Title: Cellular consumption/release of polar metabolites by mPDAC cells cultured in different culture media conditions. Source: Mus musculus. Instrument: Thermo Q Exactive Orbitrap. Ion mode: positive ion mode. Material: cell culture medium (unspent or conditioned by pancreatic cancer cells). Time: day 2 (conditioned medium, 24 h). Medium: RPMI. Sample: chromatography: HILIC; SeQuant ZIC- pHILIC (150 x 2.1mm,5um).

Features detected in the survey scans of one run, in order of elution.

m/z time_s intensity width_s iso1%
205.147 209 2.1e5 5 -
256.131 209 1.9e5 5 -
218.139 209 1.3e5 13 -
283.166 209 1.0e5 5 -
114.092 209 9.3e4 15 -
170.154 209 7.9e4 4 -
261.122 210 5.7e5 99 21
198.149 210 5.2e5 6 -
280.166 210 4.5e5 10 22
180.160 210 3.4e5 41 -
413.108 210 2.8e5 8 -
165.106 210 2.7e5 6 -
306.182 210 2.7e5 7 -
159.532 210 2.6e5 8 -
208.064 210 2.2e5 7 -
100.076 210 2.0e5 8 -
173.137 210 1.7e5 13 -
333.335 210 1.6e5 76 -
638.126 210 1.5e5 6 -
203.140 210 1.5e5 13 -
402.358 210 1.5e5 12 -
211.111 210 1.4e5 6 -
523.469 210 1.4e5 10 -
374.172 210 1.4e5 8 -
187.145 210 1.2e5 10 -
155.107 210 1.2e5 12 -
231.124 210 1.1e5 11 -
274.202 210 9.8e4 10 -
97.533 210 8.9e4 7 -
227.139 210 7.4e4 7 -
171.077 210 7.4e4 8 -
213.114 210 7.3e4 25 -
540.536 210 6.9e4 8 -
208.155 211 5.5e5 6 -
102.093 211 5.5e5 5 -
127.087 211 5.5e5 10 -
215.100 211 4.9e5 8 41
310.132 211 4.9e5 7 20
162.114 211 4.8e5 5 -
220.150 211 3.9e5 6 -
